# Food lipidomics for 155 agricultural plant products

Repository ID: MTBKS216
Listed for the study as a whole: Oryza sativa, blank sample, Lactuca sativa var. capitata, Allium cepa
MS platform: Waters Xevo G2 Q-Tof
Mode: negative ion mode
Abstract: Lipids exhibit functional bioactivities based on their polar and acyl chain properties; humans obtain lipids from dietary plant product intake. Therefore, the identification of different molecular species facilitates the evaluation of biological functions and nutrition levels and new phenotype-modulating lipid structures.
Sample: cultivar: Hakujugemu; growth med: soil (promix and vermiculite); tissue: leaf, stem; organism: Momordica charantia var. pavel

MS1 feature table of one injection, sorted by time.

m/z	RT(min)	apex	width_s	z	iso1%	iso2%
299.201	5.41	5.6e2	8	-	-	-
864.647	5.41	4.6e2	5	-	-	-
130.041	5.41	4.6e2	9	-	-	-
843.593	5.41	3.6e2	5	-	-	-
898.625	5.41	2.8e2	5	-	-	-
856.600	5.41	2.3e2	7	-	-	-
829.612	5.42	4.9e2	4	-	-	-
826.670	5.42	3.9e2	4	-	-	-
148.054	5.42	3.2e2	5	-	-	-
925.651	5.42	2.6e2	4	-	-	-
724.602	5.42	2.5e2	6	-	-	-
924.659	5.43	3.7e2	4	-	-	-
134.037	5.43	2.1e2	8	-	-	-
818.654	5.44	3.1e2	2	-	-	-
695.469	5.44	2.5e2	10	-	-	-
984.650	5.45	6.9e2	6	-	-	-
121.039	5.45	2.4e2	7	-	-	-
940.685	5.45	2.0e2	4	-	-	-
672.568	5.45	5.7e2	4	-	-	-
923.642	5.45	5.5e2	5	-	-	-
909.690	5.45	4.0e2	3	1	63	-
952.521	5.45	3.7e2	3	-	-	-
107.023	5.45	2.6e2	7	-	-	-
968.568	5.45	2.5e2	2	-	-	-
764.572	5.45	7.2e2	2	-	-	-
800.557	5.45	4.8e2	2	-	-	-
953.536	5.45	3.3e2	3	-	-	-
750.635	5.45	2.8e2	3	-	-	-
674.568	5.45	2.7e2	6	-	-	-
981.532	5.45	2.7e2	3	-	-	-
893.641	5.46	4.0e2	1	-	-	-
726.628	5.46	2.1e2	3	-	-	-
816.649	5.47	7.4e2	2	-	-	-
985.656	5.47	7.3e2	2	-	-	-
926.573	5.47	2.9e2	1	-	-	-
786.638	5.47	2.4e2	2	-	-	-
1078.735	5.47	4.9e2	4	-	-	-
493.460	5.47	4.3e2	4	-	-	-
843.609	5.47	2.6e2	3	-	-	-
120.059	5.47	2.6e2	2	-	-	-
668.609	5.47	2.3e2	4	-	-	-
136.051	5.48	4.2e2	4	-	-	-
695.461	5.48	3.2e2	14	-	-	-
1012.718	5.48	2.6e2	2	-	-	-
693.447	5.48	5.8e2	6	-	-	-
751.621	5.48	5.1e2	3	-	-	-
966.574	5.48	4.5e2	2	-	-	-
691.443	5.48	3.0e2	4	-	-	-
842.582	5.48	6.3e2	3	-	-	-
882.623	5.48	4.0e2	3	-	-	-
896.619	5.48	3.8e2	5	-	-	-
822.535	5.48	2.3e2	3	-	-	-
756.464	5.48	2.0e2	1	-	-	-
867.628	5.49	6.2e2	8	-	-	-
409.406	5.50	5.7e2	3	-	-	-
884.617	5.50	3.4e2	3	-	-	-
1079.716	5.50	3.4e2	2	-	-	-
857.689	5.51	7.3e2	5	-	-	-
854.600	5.51	5.8e2	8	-	-	-
998.558	5.51	5.4e2	5	-	-	-
873.613	5.51	2.4e2	2	-	-	-
1051.743	5.51	2.4e2	3	-	-	-
1049.718	5.52	7.0e2	7	1	103	-
955.647	5.52	3.4e2	3	-	-	-
941.719	5.52	2.9e2	4	-	-	-
1002.728	5.52	2.3e2	3	-	-	-
969.545	5.53	4.8e2	4	-	-	-
1013.566	5.53	3.4e2	7	-	-	-
970.714	5.53	2.5e2	5	-	-	-
996.588	5.54	7.2e2	6	-	-	-
1016.681	5.54	6.6e2	6	1	90	-
489.429	5.54	5.3e2	4	-	-	-
299.198	5.54	4.8e2	5	-	-	-
890.585	5.54	2.2e2	7	-	-	-
159.976	5.54	2.2e2	6	-	-	-
671.469	5.55	7.3e2	15	-	-	-
954.655	5.55	7.1e2	5	-	-	-
997.576	5.55	6.2e2	9	-	-	-
841.589	5.55	4.9e2	7	-	-	-
1007.516	5.57	5.4e2	3	-	-	-
1003.552	5.57	5.4e2	2	-	-	-
999.548	5.57	3.9e2	10	-	-	-
1011.557	5.57	3.2e2	9	-	-	-
801.543	5.57	3.2e2	8	-	-	-
595.436	5.57	2.7e2	6	-	-	-
958.511	5.57	2.2e2	6	-	-	-
197.810	5.58	6.9e2	12	-	-	-
975.557	5.58	6.1e2	5	-	-	-
195.813	5.58	5.0e2	7	-	-	-
1006.542	5.58	4.9e2	3	-	-	-
999.568	5.58	4.4e2	6	-	-	-
979.543	5.58	3.9e2	3	-	-	-
961.553	5.58	2.8e2	5	-	-	-
1054.508	5.58	2.7e2	7	-	-	-
885.641	5.58	2.6e2	9	-	-	-
187.944	5.58	2.1e2	10	-	-	-
693.442	5.60	5.9e2	7	-	-	-
671.463	5.60	4.1e2	6	-	-	-
1005.556	5.60	3.4e2	7	-	-	-
199.806	5.60	2.8e2	10	-	-	-
985.546	5.60	2.0e2	2	-	-	-
894.646	5.61	3.3e2	5	-	-	-
854.586	5.62	3.9e2	6	-	-	-
731.617	5.62	3.8e2	5	-	-	-
969.558	5.62	2.1e2	7	-	-	-
1000.745	5.62	2.0e2	10	-	-	-
844.635	5.64	5.5e2	5	1	73	-
930.506	5.64	4.1e2	7	-	-	-
989.510	5.64	3.9e2	4	-	-	-
845.614	5.65	7.2e2	11	-	-	-
898.640	5.66	7.3e2	10	1	85	-
895.652	5.66	3.8e2	7	-	-	-
1056.746	5.68	6.2e2	6	-	-	-
144.883	5.68	3.2e2	13	-	-	-
951.503	5.74	3.3e2	11	-	-	-
924.542	5.78	4.0e2	7	1	79	-
797.609	5.78	3.0e2	11	-	-	-
976.730	5.79	6.0e2	9	1	46	-
694.445	5.79	2.4e2	12	-	-	-
124.053	5.79	2.1e2	9	-	-	-
981.719	5.80	7.0e2	2	1	63	-
892.606	5.80	3.2e2	7	-	-	-
968.478	5.80	2.8e2	6	-	-	-
134.035	5.80	2.4e2	11	-	-	-
871.619	5.81	6.1e2	4	-	-	-
693.455	5.81	4.2e2	7	-	-	-
893.600	5.81	3.4e2	3	-	-	-
148.051	5.82	2.6e2	16	-	-	-
672.476	5.82	2.3e2	15	-	-	-
952.518	5.84	2.2e2	4	-	-	-
322.718	5.85	2.5e2	5	-	-	-
843.610	5.86	7.1e2	3	-	-	-
899.652	5.87	3.3e2	4	-	-	-
1069.730	5.87	3.2e2	3	-	-	-
941.710	5.87	3.0e2	5	-	-	-
938.527	5.88	5.1e2	3	-	-	-
940.685	5.88	3.4e2	5	-	-	-
800.538	5.88	3.3e2	5	-	-	-
721.612	5.88	3.0e2	3	-	-	-
940.524	5.88	2.8e2	4	-	-	-
123.056	5.88	2.4e2	3	-	-	-
767.650	5.89	3.7e2	6	-	-	-
890.685	5.90	6.0e2	7	-	-	-
857.886	5.90	5.7e2	4	-	-	-
780.594	5.90	4.4e2	4	-	-	-
695.461	5.90	2.7e2	3	-	-	-
671.459	5.91	4.7e2	3	-	-	-
888.663	5.92	7.6e2	6	-	-	-
851.608	5.92	5.7e2	6	-	-	-
856.609	5.92	2.4e2	5	-	-	-
913.677	5.92	2.0e2	4	-	-	-
721.623	5.92	2.0e2	5	-	-	-
887.652	5.94	3.6e2	7	-	-	-
852.680	5.94	3.6e2	5	-	-	-
951.511	5.94	2.9e2	9	-	-	-
912.662	5.94	2.6e2	6	-	-	-
322.710	5.94	2.4e2	4	-	-	-
792.605	5.95	5.1e2	4	-	-	-
762.597	5.95	5.1e2	4	-	-	-
915.688	5.95	5.1e2	5	-	-	-
485.282	5.95	2.3e2	4	-	-	-
779.654	5.97	6.3e2	4	-	-	-
665.617	5.97	5.3e2	5	-	-	-
748.655	5.97	4.5e2	3	-	-	-
724.640	5.97	3.8e2	3	-	-	-
749.645	5.97	3.1e2	6	-	-	-
853.651	5.97	2.6e2	4	-	-	-
197.809	5.97	2.7e2	5	-	-	-
823.610	5.97	2.6e2	4	-	-	-
199.803	5.98	2.6e2	6	-	-	-
875.634	5.99	5.0e2	3	-	-	-
187.943	5.99	2.3e2	5	-	-	-
989.753	5.99	2.0e2	4	-	-	-
692.440	6.00	2.6e2	7	-	-	-
982.682	6.01	6.9e2	4	-	-	-
693.450	6.01	4.7e2	18	-	-	-
195.810	6.01	4.3e2	4	-	-	-
897.653	6.01	4.0e2	3	-	-	-
938.541	6.02	7.2e2	10	-	-	-
900.652	6.02	4.4e2	3	-	-	-
671.466	6.02	3.7e2	4	-	-	-
748.487	6.02	3.7e2	5	-	-	-
969.737	6.02	2.8e2	5	-	-	-
1045.720	6.02	2.7e2	4	-	-	-
747.501	6.03	7.0e2	5	-	-	-
1044.687	6.03	4.1e2	4	-	-	-
940.546	6.03	2.8e2	7	-	-	-
159.976	6.03	2.7e2	10	-	-	-
694.453	6.04	2.8e2	7	-	-	-
955.714	6.04	2.4e2	6	1	65	-
896.631	6.05	7.7e2	6	-	-	-
998.696	6.05	6.1e2	4	-	-	-
670.456	6.05	5.1e2	6	-	-	-
848.625	6.05	4.8e2	4	1	48	-
142.884	6.05	2.8e2	6	-	-	-
180.840	6.06	6.9e2	11	-	-	-
859.659	6.06	5.3e2	5	-	-	-
846.658	6.06	3.1e2	5	-	-	-
874.655	6.07	4.6e2	3	-	-	-
889.601	6.07	3.7e2	3	-	-	-
